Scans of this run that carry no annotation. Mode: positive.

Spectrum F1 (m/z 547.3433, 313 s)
530.344 / 29.71
529.338 / 100.00
527.332 / 20.79
511.330 / 27.22
389.234 / 26.49
388.243 / 42.09
387.237 / 99.27
377.256 / 28.71
370.230 / 27.98
369.218 / 36.38
367.196 / 15.84
359.244 / 70.31
359.191 / 17.82
357.235 / 16.59
355.258 / 16.59
296.202 / 24.76
265.124 / 15.34
245.183 / 16.09
245.137 / 49.76
233.133 / 15.59
227.130 / 48.75
217.149 / 50.49
217.098 / 16.59
190.118 / 16.33
189.124 / 18.57
189.105 / 26.00
185.127 / 16.83
173.083 / 22.78
171.099 / 42.33
161.089 / 15.59
151.080 / 28.96
143.102 / 25.73
125.094 / 74.51
123.118 / 15.34
108.110 / 15.59
97.098 / 16.09

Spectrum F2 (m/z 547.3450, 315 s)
545.381 / 62.42
545.351 / 51.28
530.342 / 70.12
529.337 / 100.00
527.324 / 70.97
511.319 / 75.23
427.279 / 56.42
388.229 / 72.67
387.230 / 85.45
369.239 / 82.04
369.208 / 55.57
356.176 / 49.57
317.699 / 61.53
286.180 / 47.87
285.199 / 99.15
260.159 / 56.42
230.240 / 72.67
227.129 / 86.37
225.150 / 48.72
205.119 / 49.57
193.127 / 50.43
193.106 / 53.87
189.001 / 58.13
181.121 / 54.72
177.115 / 54.72
163.115 / 77.79
160.951 / 51.28
145.064 / 60.68
125.100 / 57.27
124.855 / 54.72
118.084 / 54.72
109.096 / 65.83
103.083 / 49.57
95.084 / 56.42
83.049 / 49.57
80.053 / 53.87

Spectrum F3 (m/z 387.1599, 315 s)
382.158 / 30.74
377.159 / 58.89
364.141 / 38.09
359.139 / 83.11
341.129 / 100.00
335.280 / 34.64
325.116 / 25.98
323.110 / 41.14
322.227 / 30.74
309.211 / 32.03
305.109 / 40.26
295.280 / 25.54
273.146 / 25.54
272.151 / 31.59
243.156 / 26.42
226.147 / 24.24
212.113 / 25.10
211.135 / 26.42
200.240 / 25.54
190.954 / 34.20
189.094 / 23.38
185.146 / 25.10
175.010 / 27.71
172.941 / 71.88
160.091 / 29.44
150.153 / 23.80
141.093 / 28.56
138.937 / 28.15
137.096 / 32.03
136.920 / 67.97
121.027 / 30.74
113.056 / 31.18
111.084 / 27.71
107.073 / 23.80
105.079 / 29.86
99.084 / 24.67

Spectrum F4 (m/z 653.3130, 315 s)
651.422 / 16.58
633.380 / 24.72
633.332 / 17.42
607.274 / 18.82
532.356 / 17.14
519.790 / 20.23
509.315 / 23.03
491.319 / 16.58
463.119 / 18.54
454.315 / 19.38
439.095 / 21.35
415.245 / 16.58
382.138 / 23.60
359.141 / 43.82
341.214 / 23.03
341.127 / 100.00
323.119 / 49.15
311.942 / 18.26
293.934 / 16.02
270.704 / 18.26
247.135 / 16.02
231.255 / 29.49
230.248 / 45.51
230.111 / 20.51
215.251 / 17.42
214.964 / 16.02
213.967 / 37.08
209.075 / 16.30
208.968 / 16.02
203.144 / 18.82
190.953 / 19.10
177.949 / 16.86
176.066 / 17.14
172.938 / 32.30
155.126 / 18.82
136.921 / 17.70

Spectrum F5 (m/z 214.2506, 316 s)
214.249 / 100.00
177.154 / 8.86
151.075 / 14.58
139.086 / 17.14
137.135 / 15.71
131.973 / 12.85
128.117 / 16.86
85.100 / 10.00

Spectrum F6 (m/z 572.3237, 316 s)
569.287 / 12.74
553.300 / 11.58
551.406 / 11.77
539.359 / 11.39
537.326 / 20.85
414.269 / 11.58
413.250 / 11.58
409.327 / 11.00
399.233 / 12.74
383.251 / 11.97
359.225 / 10.81
327.136 / 12.35
306.161 / 10.81
305.169 / 12.55
290.202 / 12.74
290.146 / 19.89
289.143 / 52.49
264.173 / 14.28
245.138 / 12.74
243.124 / 12.16
231.241 / 25.49
230.245 / 100.00
229.147 / 11.00
209.158 / 11.00
203.170 / 11.39
195.061 / 13.12
185.156 / 11.97
163.046 / 11.58
151.077 / 11.39
149.095 / 13.32
125.095 / 23.74
123.082 / 18.33
120.956 / 47.49
120.088 / 10.81
103.071 / 13.90
102.070 / 13.12

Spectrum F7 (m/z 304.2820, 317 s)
304.284 / 100.00
288.090 / 14.87
287.267 / 15.14
287.162 / 13.24
286.274 / 30.81
285.252 / 19.73
269.266 / 7.03
268.266 / 11.35
265.143 / 14.05
257.179 / 11.62
245.068 / 10.27
243.176 / 13.78
241.190 / 7.84
235.131 / 12.16
207.889 / 9.19
195.125 / 7.84
183.101 / 14.32
181.121 / 17.03
165.085 / 8.65
157.130 / 17.03
155.034 / 18.65
151.145 / 5.14
138.061 / 14.87
129.057 / 17.03
111.111 / 12.43
109.069 / 17.30
97.102 / 11.08

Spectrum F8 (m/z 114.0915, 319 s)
114.090 / 100.00
89.071 / 10.48

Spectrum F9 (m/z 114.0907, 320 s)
114.090 / 100.00
96.094 / 15.64

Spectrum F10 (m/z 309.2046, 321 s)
309.208 / 58.45
294.223 / 79.20
292.196 / 68.85
291.192 / 100.00
289.235 / 75.34
289.199 / 61.04
275.227 / 63.62
275.215 / 50.63
259.227 / 68.85
257.996 / 50.63
247.195 / 54.54
246.193 / 74.02
245.205 / 72.71
237.191 / 68.85
235.208 / 81.84
233.157 / 71.44
221.097 / 88.33
207.134 / 72.71
206.128 / 70.12
199.133 / 77.93
191.095 / 83.11
187.147 / 64.94
171.126 / 67.53
159.118 / 70.12
155.106 / 61.04
151.146 / 57.13
147.106 / 58.45
145.100 / 89.60
142.931 / 63.62
135.111 / 80.52
121.097 / 90.92
107.087 / 55.86
99.044 / 92.19
97.064 / 64.94
95.054 / 74.02
93.068 / 81.84

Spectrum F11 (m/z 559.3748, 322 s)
559.376 / 100.00
557.349 / 8.15
543.322 / 14.36
541.288 / 9.67
540.371 / 8.31
539.365 / 8.46
523.282 / 8.91
522.341 / 8.15
475.227 / 8.15
443.219 / 9.67
425.287 / 11.78
374.181 / 8.91
369.287 / 8.76
353.271 / 9.06
335.240 / 8.61
324.227 / 8.01
305.211 / 8.76
271.182 / 8.61
245.136 / 10.57
217.119 / 8.31
191.155 / 10.72
185.040 / 8.15
171.099 / 13.15
167.099 / 11.03
155.104 / 8.01
147.114 / 8.31
141.060 / 8.31
140.143 / 8.76
136.045 / 9.97
133.088 / 18.88
127.987 / 8.91
127.075 / 8.15
125.095 / 9.67
125.062 / 8.01
109.102 / 8.91
109.059 / 8.61

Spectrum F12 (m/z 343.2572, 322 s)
341.263 / 27.10
341.139 / 32.01
324.303 / 24.44
324.249 / 27.10
295.113 / 24.44
288.252 / 28.44
278.219 / 27.56
277.223 / 24.89
260.198 / 25.34
259.189 / 28.88
249.027 / 23.11
242.235 / 23.56
240.230 / 100.00
239.788 / 26.66
217.104 / 25.78
195.150 / 24.00
191.169 / 30.22
187.104 / 22.22
187.074 / 27.10
175.013 / 27.10
173.120 / 29.32
167.096 / 25.78
163.087 / 36.45
163.070 / 50.68
155.116 / 26.66
147.077 / 45.78
136.924 / 32.45
135.083 / 24.00
133.098 / 24.44
131.052 / 21.78
130.051 / 23.56
125.095 / 24.89
116.079 / 34.67
111.088 / 31.10
108.087 / 24.00
105.036 / 38.67

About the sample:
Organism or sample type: Homo sapiens
Mass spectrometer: maXis
Study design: Forensic study of skin chemistry from swabs of volunteers' hands (fingers and palm) and of their personal objects such as phones, keys and wallets. Samples come from many healthy volunteers, analysed by LC-MS/MS.
Run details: extract: ethanol-water (1:1); method: C18 reverse phase, ESI positive, maXis Impact HD; clinical group: healthy; material: skin swab, middle finger
Data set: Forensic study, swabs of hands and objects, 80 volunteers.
